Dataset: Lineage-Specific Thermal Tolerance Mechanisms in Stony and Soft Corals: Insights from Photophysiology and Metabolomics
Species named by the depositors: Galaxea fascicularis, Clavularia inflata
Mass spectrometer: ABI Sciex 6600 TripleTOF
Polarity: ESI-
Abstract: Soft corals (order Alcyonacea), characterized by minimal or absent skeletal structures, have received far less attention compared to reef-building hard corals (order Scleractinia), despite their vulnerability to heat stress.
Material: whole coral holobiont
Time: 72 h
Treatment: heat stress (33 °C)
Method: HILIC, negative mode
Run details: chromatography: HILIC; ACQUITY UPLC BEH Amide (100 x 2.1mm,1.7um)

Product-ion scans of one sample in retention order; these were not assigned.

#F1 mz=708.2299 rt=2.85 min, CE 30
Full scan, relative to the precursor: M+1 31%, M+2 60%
658.2313;1.000 | 146.8680;0.661 | 620.2703;0.583

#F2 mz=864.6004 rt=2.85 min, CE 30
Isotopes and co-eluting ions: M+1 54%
864.6028;1.000 | 805.6022;0.263 | 814.5507;0.177 | 303.2275;0.161

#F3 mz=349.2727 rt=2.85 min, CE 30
248.9719;1.000

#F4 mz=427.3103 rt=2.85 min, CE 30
195.9772;1.000 | 140.9749;0.565 | 72.9430;0.102

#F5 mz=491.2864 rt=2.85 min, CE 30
301.9825;1.000 | 356.9700;0.311 | 142.9736;0.295 | 303.9954;0.215 | 144.9687;0.148 | 140.9724;0.146 | 201.8654;0.117 | 195.9657;0.115 | 303.9762;0.107 | 197.9732;0.087 | 299.9789;0.071 | 246.9776;0.065

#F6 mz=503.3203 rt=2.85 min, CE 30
503.2682;1.000 | 503.3271;1.000 | 503.3002;0.222

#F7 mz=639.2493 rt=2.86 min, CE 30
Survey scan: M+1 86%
639.2512;1.000 | 459.9919;0.141 | 434.4888;0.103 | 595.2114;0.040 | 142.9714;0.039 | 140.9749;0.039 | 128.8894;0.037 | 460.0175;0.035

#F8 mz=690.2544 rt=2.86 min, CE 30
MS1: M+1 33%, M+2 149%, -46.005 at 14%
604.2959;1.000 | 604.2671;0.449 | 654.1460;0.425 | 128.8916;0.264 | 654.1567;0.127 | 511.4188;0.113 | 92.9288;0.064 | 652.1520;0.042

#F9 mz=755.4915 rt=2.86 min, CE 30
614.4531;1.000 | 717.4495;0.331 | 719.4453;0.157 | 719.4767;0.083 | 705.5630;0.049 | 755.4997;0.034 | 717.4142;0.033

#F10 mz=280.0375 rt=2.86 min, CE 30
92.0519;1.000

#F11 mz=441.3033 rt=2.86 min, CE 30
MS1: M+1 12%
116.0723;1.000

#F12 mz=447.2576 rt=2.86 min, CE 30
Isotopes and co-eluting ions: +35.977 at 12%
140.9715;1.000 | 181.0889;0.567

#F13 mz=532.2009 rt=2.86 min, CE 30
496.2189;1.000 | 480.3089;0.962 | 255.2303;0.561 | 494.2507;0.130 | 224.0679;0.088 | 496.2509;0.087 | 480.3357;0.086 | 494.2360;0.065 | 199.9499;0.055

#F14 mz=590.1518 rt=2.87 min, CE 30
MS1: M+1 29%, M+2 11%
323.0786;1.000 | 590.1510;1.000 | 198.0328;0.470 | 340.0573;0.465 | 342.1249;0.357 | 296.0717;0.102 | 340.0751;0.082 | 154.0461;0.055 | 141.0165;0.035 | 141.0382;0.035 | 277.0345;0.025 | 242.0819;0.023

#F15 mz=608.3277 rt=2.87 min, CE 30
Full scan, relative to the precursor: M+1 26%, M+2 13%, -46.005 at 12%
556.3368;1.000 | 331.2541;0.625 | 558.3546;0.477 | 333.2813;0.369 | 332.2637;0.368 | 242.0797;0.314 | 195.9764;0.170 | 331.2771;0.073

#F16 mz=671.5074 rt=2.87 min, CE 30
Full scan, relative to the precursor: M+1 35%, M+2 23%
671.5123;1.000 | 671.6013;0.024

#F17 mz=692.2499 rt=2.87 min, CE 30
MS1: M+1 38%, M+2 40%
604.2894;1.000 | 606.2924;0.466 | 606.3242;0.140 | 130.8915;0.130 | 467.3813;0.123 | 642.2397;0.096 | 541.5029;0.088 | 425.6578;0.078 | 193.9749;0.053 | 606.2672;0.047

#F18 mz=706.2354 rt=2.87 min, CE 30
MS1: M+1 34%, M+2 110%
656.2485;1.000 | 620.2692;0.795 | 144.8689;0.769 | 670.3326;0.184 | 656.2200;0.182

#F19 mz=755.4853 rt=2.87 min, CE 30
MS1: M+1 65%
614.4602;1.000 | 717.4412;0.513 | 755.4936;0.381 | 719.4498;0.284 | 717.3989;0.098 | 719.5178;0.044 | 199.9499;0.023 | 695.5160;0.021

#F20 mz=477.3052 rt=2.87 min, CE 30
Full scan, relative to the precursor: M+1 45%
477.3043;1.000 | 225.7472;0.172 | 224.1845;0.143 | 229.0559;0.115 | 224.7838;0.114 | 228.2315;0.086 | 226.9423;0.086 | 226.1297;0.086 | 225.9434;0.086 | 224.0196;0.086 | 223.7530;0.086 | 441.2968;0.080 | 239.2334;0.059 | 221.2652;0.057 | 222.1689;0.028

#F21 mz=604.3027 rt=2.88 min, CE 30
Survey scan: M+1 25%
566.2877;1.000 | 329.2401;0.915 | 554.3069;0.792 | 552.3071;0.543 | 327.2323;0.532 | 554.3314;0.297 | 144.9665;0.202 | 242.0753;0.196 | 142.9747;0.100 | 552.2848;0.099

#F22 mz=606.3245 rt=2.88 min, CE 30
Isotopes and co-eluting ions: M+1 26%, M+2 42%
556.3382;1.000 | 331.2620;0.753 | 331.2755;0.168 | 554.3380;0.073 | 242.0852;0.064 | 140.9707;0.061 | 556.3817;0.024

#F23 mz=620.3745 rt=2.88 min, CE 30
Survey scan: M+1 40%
546.3405;1.000 | 327.2312;0.713 | 283.2386;0.215 | 59.0160;0.067 | 283.2563;0.034 | 218.1006;0.030 | 229.1876;0.020

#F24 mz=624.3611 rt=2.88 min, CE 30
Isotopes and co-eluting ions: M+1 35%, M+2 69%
574.3785;1.000 | 355.2598;0.677 | 588.1348;0.450 | 588.3309;0.225 | 462.9890;0.199 | 128.8885;0.158 | 130.8893;0.027

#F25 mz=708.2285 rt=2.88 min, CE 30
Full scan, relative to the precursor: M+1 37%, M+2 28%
146.8689;1.000 | 658.2195;0.977 | 620.2368;0.791 | 132.8925;0.366 | 656.2362;0.163 | 620.2735;0.158

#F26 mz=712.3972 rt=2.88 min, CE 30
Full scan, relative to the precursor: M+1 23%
662.4080;1.000 | 660.4001;0.339 | 660.3641;0.151 | 437.3370;0.123 | 662.4349;0.113 | 92.9260;0.057

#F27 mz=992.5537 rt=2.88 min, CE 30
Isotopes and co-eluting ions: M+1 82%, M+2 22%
992.5617;1.000 | 992.5335;0.562 | 992.6049;0.080

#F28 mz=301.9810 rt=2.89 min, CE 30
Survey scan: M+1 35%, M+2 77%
87.9754;1.000 | 70.9479;0.898

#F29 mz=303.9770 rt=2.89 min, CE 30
89.9672;1.000 | 125.9463;0.947 | 87.9718;0.593 | 70.9444;0.533 | 142.9772;0.252

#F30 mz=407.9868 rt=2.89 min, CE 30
140.9757;1.000 | 142.9722;0.346 | 193.9827;0.293 | 246.9819;0.248 | 70.9467;0.044

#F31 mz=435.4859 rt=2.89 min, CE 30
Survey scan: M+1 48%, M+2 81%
195.9814;1.000 | 70.9473;0.602 | 142.9763;0.427 | 43.0007;0.234 | 144.8745;0.215

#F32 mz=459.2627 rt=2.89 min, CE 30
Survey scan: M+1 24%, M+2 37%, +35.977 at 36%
148.0450;1.000 | 193.9788;0.763

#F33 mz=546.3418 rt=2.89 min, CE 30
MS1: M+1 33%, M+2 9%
494.3545;1.000 | 327.2318;0.636 | 283.2407;0.388 | 546.3395;0.256 | 218.1028;0.247 | 496.3729;0.128 | 229.1950;0.105 | 129.0240;0.079 | 510.1786;0.078 | 510.2071;0.078 | 496.3353;0.051 | 195.9814;0.032 | 73.0302;0.030

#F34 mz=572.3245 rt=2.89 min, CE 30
522.3903;1.000 | 522.3575;0.636 | 301.2081;0.621 | 508.3276;0.239 | 354.9921;0.200 | 572.3313;0.127 | 508.3561;0.120 | 358.9824;0.100 | 536.2665;0.061

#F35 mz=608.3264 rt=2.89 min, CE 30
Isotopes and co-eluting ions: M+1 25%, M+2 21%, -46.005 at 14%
556.3301;1.000 | 331.2585;0.583 | 558.4338;0.318 | 558.3397;0.269 | 333.2775;0.113

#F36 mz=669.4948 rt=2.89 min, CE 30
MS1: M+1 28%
669.4987;1.000 | 144.8686;0.034

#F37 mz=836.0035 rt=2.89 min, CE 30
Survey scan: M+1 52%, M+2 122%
569.0025;1.000 | 669.4820;0.964 | 586.6898;0.564 | 550.6586;0.437 | 266.8001;0.380 | 128.8966;0.317 | 534.3379;0.108 | 515.9763;0.106

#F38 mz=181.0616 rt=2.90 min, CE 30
123.0092;1.000

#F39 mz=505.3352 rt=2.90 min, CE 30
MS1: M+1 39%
505.3363;1.000 | 267.2699;0.059 | 237.0635;0.053 | 403.2533;0.046 | 152.9949;0.035 | 421.2781;0.035 | 403.2763;0.031 | 267.2541;0.019 | 78.9581;0.015 | 153.0021;0.009 | 181.0285;0.005

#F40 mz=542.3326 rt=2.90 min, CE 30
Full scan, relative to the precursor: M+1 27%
492.3444;1.000

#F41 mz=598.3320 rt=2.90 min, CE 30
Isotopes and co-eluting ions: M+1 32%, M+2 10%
546.3399;1.000 | 327.2311;0.642 | 548.3495;0.210 | 283.2417;0.166 | 218.1013;0.106 | 329.2378;0.077 | 236.1157;0.044 | 501.2861;0.040 | 328.2332;0.033

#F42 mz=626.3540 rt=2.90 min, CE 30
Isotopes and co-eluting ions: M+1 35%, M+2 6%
546.3412;1.000 | 590.1442;0.779 | 576.3737;0.771 | 574.3763;0.705 | 327.2336;0.629 | 355.2605;0.504 | 536.2746;0.495 | 311.2607;0.472 | 574.3423;0.385 | 552.3188;0.377 | 130.8901;0.367 | 491.4874;0.356 | 283.2421;0.270 | 218.1017;0.158 | 546.3647;0.125 | 329.2395;0.097

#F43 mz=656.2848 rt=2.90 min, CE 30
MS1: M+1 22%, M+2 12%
94.9230;1.000 | 620.1600;0.655 | 284.0197;0.443 | 604.2907;0.388 | 132.8893;0.182 | 130.8877;0.181 | 620.2526;0.131

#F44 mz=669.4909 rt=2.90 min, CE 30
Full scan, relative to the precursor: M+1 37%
669.4894;1.000 | 140.0155;0.050

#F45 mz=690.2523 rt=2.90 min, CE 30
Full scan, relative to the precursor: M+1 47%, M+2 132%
604.2856;1.000 | 128.8911;0.234 | 640.2600;0.223

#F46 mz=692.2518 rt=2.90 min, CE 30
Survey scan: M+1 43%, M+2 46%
604.2846;1.000 | 606.2758;0.664 | 606.3101;0.225 | 130.8872;0.214 | 467.3844;0.099 | 642.2576;0.093 | 423.2799;0.056 | 204.9756;0.026

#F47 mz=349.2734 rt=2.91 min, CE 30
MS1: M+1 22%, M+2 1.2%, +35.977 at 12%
349.2769;1.000

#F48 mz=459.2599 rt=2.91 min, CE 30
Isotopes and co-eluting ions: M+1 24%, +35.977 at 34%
459.2532;1.000 | 387.1460;0.459 | 193.9790;0.390 | 415.2737;0.380 | 164.0742;0.239 | 316.2061;0.166 | 140.9757;0.139 | 140.9667;0.111 | 148.0487;0.057

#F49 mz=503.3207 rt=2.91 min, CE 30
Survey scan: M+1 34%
503.3232;1.000 | 467.2939;0.220

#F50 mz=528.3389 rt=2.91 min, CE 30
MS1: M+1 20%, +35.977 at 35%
331.2609;1.000 | 349.2665;0.233 | 478.2767;0.219 | 134.0697;0.029

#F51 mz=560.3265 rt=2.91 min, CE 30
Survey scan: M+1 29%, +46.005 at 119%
508.3356;1.000 | 524.2535;0.810 | 283.2639;0.651 | 522.2508;0.470 | 510.3466;0.236 | 508.3930;0.128 | 284.2687;0.080 | 522.2753;0.054 | 522.2867;0.027 | 224.0724;0.027
